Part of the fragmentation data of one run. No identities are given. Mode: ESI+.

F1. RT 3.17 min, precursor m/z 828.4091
(86.0622, 147)
(117.0611, 115)
(131.1163, 111)
(177.0842, 107)
(213.0877, 111)
(214.1569, 111)
(225.1243, 128)
(242.1519, 215)
(243.1537, 179)
(260.1181, 107)
(276.1190, 236)
(312.1537, 181)
(328.2231, 107)
(341.1440, 140)
(341.2206, 205)
(347.0396, 121)
(374.8263, 158)
(387.1959, 111)
(443.1781, 113)
(444.2082, 111)
(488.2012, 999)
(489.1990, 449)
(490.1985, 160)
(559.1495, 119)
(587.2602, 411)
(613.1037, 136)
(694.9156, 107)
(828.4120, 264)

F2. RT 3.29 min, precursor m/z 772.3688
(143.1133, 132)
(189.0923, 134)
(213.1078, 136)
(226.9770, 126)
(245.0773, 121)
(262.1479, 115)
(276.1076, 121)
(286.1365, 190)
(287.1560, 138)
(311.1777, 119)
(358.1988, 999)
(359.2003, 222)
(373.1843, 160)
(385.2773, 145)
(385.6598, 121)
(387.2033, 121)
(404.8455, 126)
(409.2099, 130)
(461.1371, 119)
(484.2095, 117)
(497.2747, 121)
(500.1781, 155)
(512.2365, 200)
(570.2687, 128)
(579.3046, 232)
(586.3255, 153)
(641.2772, 117)
(772.3755, 603)

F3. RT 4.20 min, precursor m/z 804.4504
(112.0507, 166)
(183.1480, 172)
(199.1841, 164)
(213.0905, 207)
(213.1619, 169)
(217.1176, 287)
(249.0366, 164)
(261.1662, 158)
(326.1679, 347)
(326.2307, 184)
(328.1905, 184)
(330.1922, 233)
(331.1609, 161)
(425.2316, 276)
(439.2557, 482)
(444.2121, 187)
(477.0756, 184)
(510.3240, 347)
(538.3213, 465)
(539.3218, 241)
(540.3422, 207)
(541.3002, 169)
(635.9691, 175)
(652.1577, 161)
(685.3873, 241)
(692.2819, 164)
(801.4019, 184)
(804.4385, 999)

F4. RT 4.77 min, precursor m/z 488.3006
(84.0439, 97)
(89.0627, 84)
(115.0055, 86)
(132.1479, 92)
(140.0717, 107)
(163.1512, 74)
(184.0722, 113)
(216.8974, 79)
(224.1204, 76)
(233.2253, 92)
(244.1604, 87)
(254.1987, 98)
(256.9664, 77)
(260.1669, 81)
(265.1761, 82)
(268.0422, 76)
(272.1487, 90)
(287.0318, 87)
(291.1552, 86)
(295.1783, 97)
(317.1434, 79)
(318.2524, 76)
(321.2082, 97)
(413.2639, 107)
(414.2789, 113)
(469.0260, 84)
(470.3529, 89)
(488.3020, 999)

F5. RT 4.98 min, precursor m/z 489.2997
(120.0784, 136)
(209.1106, 115)
(212.1485, 115)
(227.1749, 117)
(229.0754, 131)
(232.9214, 124)
(241.0089, 126)
(241.1477, 143)
(244.1824, 168)
(245.1743, 133)
(257.1098, 166)
(259.0898, 124)
(260.1532, 136)
(262.0773, 110)
(276.1077, 115)
(294.8399, 140)
(356.9372, 126)
(395.3073, 119)
(413.2727, 194)
(414.0246, 112)
(415.2632, 124)
(422.0230, 110)
(430.6629, 119)
(434.2436, 110)
(453.2529, 124)
(470.2915, 194)
(471.2953, 124)
(489.3005, 999)

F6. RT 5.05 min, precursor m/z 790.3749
(82.9448, 60)
(112.9721, 63)
(123.1231, 70)
(144.0495, 61)
(159.9850, 58)
(172.0442, 64)
(184.0773, 78)
(206.0417, 74)
(224.0189, 64)
(253.0650, 61)
(325.0678, 999)
(326.0753, 213)
(327.0624, 86)
(328.0667, 66)
(340.1637, 71)
(341.1139, 70)
(346.0883, 72)
(347.0524, 65)
(348.0622, 58)
(393.2153, 59)
(488.3017, 86)
(502.9340, 71)
(504.2683, 112)
(510.2762, 64)
(515.9498, 60)
(587.2420, 71)
(629.1248, 86)
(706.8878, 66)

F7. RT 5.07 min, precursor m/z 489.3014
(98.0253, 124)
(110.0731, 149)
(140.0786, 115)
(146.0943, 136)
(160.0580, 138)
(236.1668, 129)
(244.1694, 194)
(260.0732, 108)
(260.1629, 138)
(273.0445, 108)
(288.8395, 138)
(301.1402, 118)
(305.1411, 122)
(310.1864, 129)
(320.2517, 149)
(321.0989, 129)
(338.8562, 108)
(395.2560, 129)
(413.2697, 504)
(427.9776, 115)
(432.2817, 140)
(452.2733, 120)
(453.1599, 206)
(470.2880, 407)
(470.3361, 120)
(471.2845, 221)
(472.3376, 118)
(489.3005, 999)

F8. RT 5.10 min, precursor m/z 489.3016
(105.0694, 63)
(130.0899, 63)
(158.0771, 74)
(158.1021, 67)
(165.8176, 63)
(177.1190, 78)
(180.8469, 74)
(187.1102, 59)
(227.1438, 71)
(233.0274, 73)
(239.1114, 74)
(244.1667, 125)
(277.2217, 60)
(289.0824, 61)
(293.9085, 63)
(306.3817, 80)
(314.9128, 68)
(363.1946, 61)
(392.1711, 62)
(412.2886, 65)
(413.2668, 216)
(414.2717, 128)
(445.2849, 60)
(470.2839, 192)
(472.2870, 87)
(486.2542, 78)
(487.7589, 68)
(489.3010, 999)

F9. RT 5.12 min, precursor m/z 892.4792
(261.0611, 123)
(309.3184, 108)
(386.8434, 104)
(427.1714, 96)
(430.0274, 119)
(465.2826, 115)
(483.3130, 96)
(484.4586, 102)
(488.2976, 999)
(489.3084, 330)
(490.3166, 111)
(498.2370, 102)
(505.2857, 113)
(506.3080, 164)
(512.2805, 113)
(514.1268, 154)
(526.2682, 117)
(562.2271, 96)
(578.1854, 123)
(617.2048, 98)
(621.4048, 127)
(641.2029, 106)
(692.2446, 100)
(705.0492, 121)
(756.4071, 139)
(771.4778, 129)
(856.2825, 100)
(892.4777, 111)

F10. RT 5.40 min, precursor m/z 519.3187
(89.0569, 121)
(109.1034, 107)
(120.0806, 100)
(125.0319, 101)
(159.0661, 100)
(162.0536, 113)
(175.1163, 129)
(211.0901, 98)
(213.9794, 105)
(250.1452, 92)
(260.1644, 999)
(260.3200, 96)
(261.1733, 158)
(265.1765, 131)
(275.0947, 127)
(277.1493, 88)
(285.2057, 117)
(323.1289, 94)
(325.2478, 98)
(340.9452, 109)
(351.0989, 125)
(355.2605, 98)
(358.9155, 105)
(375.2496, 109)
(377.2122, 119)
(391.3177, 100)
(422.1089, 109)
(473.2236, 107)

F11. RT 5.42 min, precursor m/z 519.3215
(120.9404, 90)
(164.9256, 85)
(199.2211, 87)
(239.1620, 83)
(244.1638, 115)
(246.1683, 74)
(254.2808, 107)
(260.1661, 999)
(261.1710, 209)
(262.0870, 115)
(263.1179, 89)
(273.1035, 75)
(274.1328, 90)
(277.2088, 87)
(295.1780, 104)
(301.1436, 75)
(301.1712, 89)
(325.0686, 94)
(332.1675, 79)
(341.9516, 74)
(349.1090, 74)
(359.2621, 85)
(364.1656, 75)
(405.1859, 109)
(420.7867, 98)
(425.0791, 75)
(485.2953, 106)
(516.3248, 83)

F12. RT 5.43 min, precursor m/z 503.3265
(121.0891, 93)
(162.0535, 122)
(185.0793, 88)
(217.9436, 81)
(237.1668, 88)
(239.1455, 81)
(242.1614, 86)
(244.1696, 999)
(246.2120, 160)
(254.0210, 83)
(257.1398, 90)
(258.1805, 110)
(259.9321, 136)
(260.1642, 863)
(261.1713, 207)
(262.1772, 98)
(281.1714, 84)
(302.0792, 84)
(306.9982, 84)
(328.8211, 84)
(332.1892, 100)
(333.1065, 119)
(336.9378, 83)
(374.2991, 84)
(403.1877, 107)
(415.2795, 126)
(431.1706, 102)
(459.1888, 86)

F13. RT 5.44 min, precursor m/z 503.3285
(93.0114, 63)
(151.1177, 103)
(154.1211, 78)
(159.0813, 67)
(160.0380, 92)
(166.1560, 88)
(176.0674, 67)
(179.7929, 71)
(198.9044, 63)
(223.0028, 89)
(242.1492, 80)
(243.1525, 74)
(244.0771, 69)
(244.1686, 940)
(245.1404, 76)
(245.1715, 284)
(246.7709, 74)
(249.1499, 63)
(258.1867, 74)
(258.2333, 66)
(260.1643, 999)
(261.1682, 312)
(286.8567, 76)
(312.8954, 88)
(320.1916, 70)
(325.9332, 70)
(394.7665, 81)
(412.2392, 70)

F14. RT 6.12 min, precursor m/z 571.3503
(121.1634, 56)
(136.9318, 55)
(142.9468, 49)
(172.0727, 50)
(199.0714, 65)
(216.9672, 72)
(220.0643, 49)
(229.0391, 52)
(242.1580, 59)
(268.2662, 52)
(270.9361, 69)
(272.9981, 64)
(281.7413, 53)
(286.1783, 999)
(287.1807, 162)
(288.0154, 63)
(288.1912, 209)
(294.1505, 52)
(301.1915, 62)
(301.6712, 50)
(307.0152, 51)
(340.2477, 53)
(346.1731, 53)
(347.1872, 53)
(387.0506, 62)
(497.3233, 61)
(512.8520, 50)
(535.2488, 52)

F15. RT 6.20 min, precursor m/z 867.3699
(184.0720, 49)
(264.2445, 50)
(265.2569, 47)
(295.0893, 64)
(295.1542, 51)
(311.2658, 57)
(323.2220, 63)
(330.8213, 47)
(331.0708, 77)
(406.8764, 50)
(435.2669, 48)
(437.1914, 148)
(452.9908, 55)
(453.1062, 50)
(453.1676, 999)
(453.9644, 55)
(454.1701, 208)
(455.1628, 208)
(456.1626, 57)
(457.1678, 54)
(466.8885, 58)
(551.1405, 54)
(576.9776, 48)
(579.3197, 62)
(605.5285, 47)
(661.0161, 48)
(751.4142, 51)
(776.8275, 53)

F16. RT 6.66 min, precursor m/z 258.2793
(78.0689, 99)
(93.0566, 194)
(104.0512, 95)
(107.0471, 113)
(116.0502, 86)
(119.0742, 119)
(130.0628, 110)
(132.0792, 95)
(133.1001, 106)
(136.0750, 104)
(142.0690, 88)
(143.0825, 68)
(147.0682, 404)
(156.0792, 117)
(158.0748, 108)
(159.0661, 258)
(162.0541, 101)
(171.0782, 82)
(172.9502, 70)
(175.0624, 999)
(176.0700, 119)
(179.1802, 91)
(188.0679, 236)
(200.1987, 75)
(204.1842, 119)
(206.9402, 141)
(215.0305, 134)
(226.0767, 115)

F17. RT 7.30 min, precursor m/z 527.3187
(74.9892, 171)
(86.0992, 131)
(95.0857, 139)
(98.9831, 123)
(113.1139, 115)
(121.0696, 133)
(164.1150, 117)
(184.0753, 999)
(185.0741, 157)
(186.1117, 149)
(211.1307, 436)
(242.2776, 167)
(259.1125, 121)
(267.2733, 169)
(301.1405, 189)
(302.1352, 193)
(307.1030, 119)
(308.3012, 167)
(317.1150, 115)
(337.2666, 143)
(341.3046, 364)
(357.1857, 440)
(381.2678, 312)
(409.0328, 115)
(466.2189, 115)
(468.2986, 129)
(524.3286, 135)
(527.3181, 400)

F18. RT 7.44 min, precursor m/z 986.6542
(157.8050, 127)
(184.0746, 119)
(216.0578, 105)
(307.2351, 101)
(339.9219, 103)
(341.3023, 354)
(341.3454, 117)
(343.3039, 103)
(380.2800, 111)
(403.0799, 101)
(421.2705, 142)
(427.4061, 160)
(446.2927, 97)
(457.1209, 127)
(464.3177, 197)
(475.2929, 109)
(482.3232, 999)
(482.3963, 121)
(483.3251, 290)
(504.3030, 769)
(505.3194, 111)
(506.3173, 187)
(526.2891, 205)
(528.2864, 121)
(562.3173, 117)
(701.4127, 97)
(807.2597, 132)
(808.2484, 103)

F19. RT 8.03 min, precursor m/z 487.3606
(103.0397, 97)
(105.0695, 92)
(116.0823, 92)
(121.0846, 108)
(121.1043, 126)
(135.1120, 108)
(157.1140, 103)
(176.0565, 93)
(184.0745, 106)
(188.0686, 102)
(215.9670, 98)
(230.1084, 103)
(234.1425, 106)
(249.1839, 88)
(259.1569, 108)
(264.1182, 90)
(264.2652, 95)
(291.2158, 80)
(302.2137, 90)
(303.2063, 116)
(337.3208, 105)
(371.2974, 80)
(374.1719, 88)
(391.3528, 118)
(439.4193, 97)
(445.3480, 84)
(465.2657, 113)
(487.3593, 999)

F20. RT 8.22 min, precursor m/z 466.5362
(101.0757, 221)
(113.0739, 132)
(123.1191, 172)
(127.0677, 146)
(135.1194, 160)
(139.0855, 136)
(140.0668, 127)
(141.0901, 118)
(162.1248, 120)
(163.1159, 122)
(166.0974, 153)
(169.0825, 155)
(174.1291, 162)
(175.1089, 141)
(184.0724, 174)
(188.1511, 148)
(202.1180, 129)
(215.1476, 146)
(215.2555, 127)
(227.0407, 165)
(229.2115, 188)
(238.1450, 143)
(286.3171, 136)
(293.2080, 143)
(309.2322, 141)
(335.2550, 157)
(451.5038, 125)
(466.5364, 999)

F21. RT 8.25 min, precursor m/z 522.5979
(93.0672, 118)
(120.0875, 126)
(121.0666, 107)
(125.0656, 136)
(133.0844, 128)
(139.1488, 140)
(144.0833, 171)
(149.1329, 130)
(162.1020, 157)
(184.0741, 194)
(197.9863, 111)
(216.0145, 107)
(229.1062, 126)
(231.0994, 114)
(253.1216, 147)
(272.8285, 122)
(277.2195, 116)
(279.2023, 192)
(305.2127, 140)
(328.2311, 111)
(336.1547, 118)
(338.1878, 114)
(343.3288, 120)
(347.2887, 124)
(361.2704, 118)
(447.2520, 130)
(493.3657, 118)
(522.5992, 999)

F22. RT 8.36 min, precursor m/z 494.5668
(109.0992, 74)
(131.1168, 72)
(137.1344, 90)
(139.1132, 63)
(170.0449, 69)
(184.0773, 192)
(185.0928, 101)
(214.0550, 67)
(223.1302, 65)
(224.1290, 71)
(240.2626, 68)
(243.0623, 68)
(250.1609, 94)
(253.9512, 80)
(276.1275, 67)
(283.1079, 79)
(285.0746, 63)
(293.2446, 67)
(294.1678, 79)
(297.1004, 62)
(351.2590, 61)
(353.2662, 72)
(354.2982, 65)
(397.3463, 72)
(416.4388, 86)
(440.8041, 66)
(449.3340, 65)
(494.5652, 999)

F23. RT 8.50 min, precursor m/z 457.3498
(101.0597, 74)
(117.0718, 87)
(124.9986, 68)
(130.0651, 128)
(130.0968, 64)
(131.1032, 74)
(132.1020, 80)
(144.1116, 68)
(153.1354, 68)
(172.0833, 70)
(173.0914, 90)
(184.0773, 70)
(185.8806, 69)
(213.2444, 69)
(226.2530, 64)
(264.7616, 89)
(277.2584, 87)
(285.2291, 72)
(313.1588, 87)
(329.2646, 64)
(344.2197, 80)
(353.2849, 67)
(381.3312, 74)
(392.3329, 112)
(438.3323, 108)
(439.3434, 84)
(454.5341, 77)
(457.3484, 999)

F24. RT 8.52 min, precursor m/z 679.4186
(143.8418, 86)
(181.0527, 107)
(184.0770, 96)
(212.1482, 87)
(217.2043, 85)
(219.1716, 83)
(219.2187, 83)
(268.1228, 86)
(270.3179, 90)
(277.2150, 89)
(305.2455, 135)
(319.2559, 127)
(335.2827, 83)
(343.2573, 83)
(347.2578, 173)
(349.2701, 169)
(350.2685, 119)
(351.2498, 265)
(383.2779, 95)
(386.7728, 92)
(407.3098, 114)
(423.2607, 83)
(443.8094, 107)
(483.2647, 85)
(519.5043, 96)
(553.8915, 86)
(677.4755, 101)
(679.4141, 999)

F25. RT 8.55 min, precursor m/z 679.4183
(181.0827, 97)
(184.0745, 152)
(184.1019, 80)
(250.1928, 85)
(267.1188, 127)
(302.1522, 78)
(312.1646, 77)
(323.1773, 76)
(327.1655, 78)
(338.2276, 77)
(344.2571, 93)
(349.2710, 146)
(349.3101, 86)
(351.2498, 371)
(352.1841, 81)
(357.1783, 77)
(369.3282, 80)
(405.3208, 76)
(413.2652, 78)
(421.2668, 82)
(453.2282, 80)
(464.7952, 95)
(536.4498, 93)
(552.3317, 78)
(578.5933, 78)
(598.1158, 95)
(598.3860, 84)
(679.4207, 999)

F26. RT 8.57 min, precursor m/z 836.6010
(126.0054, 69)
(149.1280, 65)
(184.0733, 999)
(185.0774, 117)
(186.0798, 90)
(193.0109, 57)
(197.0473, 63)
(200.9536, 67)
(204.0871, 120)
(266.9825, 57)
(282.2737, 57)
(296.1732, 60)
(301.3029, 57)
(411.0659, 60)
(445.1269, 64)
(488.2479, 70)
(512.1830, 57)
(524.3810, 57)
(575.5011, 146)
(577.5212, 94)
(653.6183, 76)
(718.4908, 103)
(721.4664, 79)
(760.4441, 58)
(776.5905, 99)
(800.5834, 83)
(818.6000, 71)
(836.6045, 174)

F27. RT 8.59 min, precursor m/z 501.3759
(101.0757, 80)
(106.0877, 93)
(118.0849, 168)
(136.0866, 73)
(140.0715, 83)
(151.0732, 74)
(152.0402, 88)
(179.1030, 91)
(181.1172, 140)
(193.1183, 88)
(195.0818, 74)
(204.0763, 81)
(209.1365, 87)
(218.1197, 84)
(219.2043, 73)
(250.9822, 73)
(255.1533, 103)
(271.1884, 78)
(286.3078, 77)
(309.1579, 90)
(331.1936, 73)
(341.1654, 91)
(351.2553, 81)
(370.3445, 94)
(376.2862, 83)
(494.7251, 104)
(498.8012, 83)
(501.3728, 999)

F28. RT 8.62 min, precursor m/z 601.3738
(107.0520, 147)
(113.0588, 132)
(125.0853, 143)
(151.1503, 170)
(155.0107, 155)
(161.0806, 126)
(163.1122, 126)
(208.1086, 132)
(244.1234, 139)
(259.1027, 139)
(267.1229, 885)
(267.1899, 149)
(268.1252, 223)
(290.8836, 130)
(301.1401, 211)
(304.1522, 134)
(319.1889, 157)
(320.2659, 149)
(322.8360, 159)
(323.1847, 999)
(323.2308, 136)
(415.1713, 329)
(418.1972, 126)
(443.4040, 136)
(471.2359, 449)
(527.2932, 308)
(585.3588, 139)
(586.4752, 126)

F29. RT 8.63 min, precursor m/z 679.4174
(130.0992, 54)
(130.1626, 56)
(165.0891, 54)
(168.0755, 54)
(184.0724, 228)
(197.1113, 51)
(267.1272, 72)
(268.1281, 51)
(269.1285, 51)
(272.2568, 65)
(313.1344, 54)
(323.1877, 73)
(324.1928, 111)
(326.2813, 56)
(337.2299, 52)
(370.3026, 52)
(376.2864, 58)
(377.2665, 56)
(378.2014, 52)
(379.2824, 97)
(387.2899, 55)
(427.1516, 53)
(433.2372, 51)
(484.9497, 53)
(669.6096, 54)
(676.4116, 62)
(677.4269, 58)
(679.4187, 999)

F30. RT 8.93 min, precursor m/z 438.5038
(99.1049, 232)
(109.0806, 135)
(109.0993, 130)
(111.0807, 137)
(135.1214, 123)
(140.1069, 117)
(152.0477, 123)
(153.0494, 117)
(163.0115, 119)
(163.1512, 150)
(181.0518, 126)
(182.1005, 143)
(186.2224, 121)
(205.0801, 121)
(208.9326, 128)
(211.1163, 128)
(214.2586, 148)
(242.2923, 123)
(267.2388, 123)
(279.0556, 119)
(280.3034, 148)
(289.7491, 154)
(326.3040, 245)
(327.3266, 117)
(390.1902, 148)
(392.2545, 121)
(405.8427, 132)
(438.5037, 999)

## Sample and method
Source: Pseudomonas aeruginosa
Instrument: maXis
This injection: strain: PACF09; treatment: no bicarbonate (control)
Dataset: Bicarbonate and Pseudomonas 3D
Keywords: 3D Microbial culture
Repository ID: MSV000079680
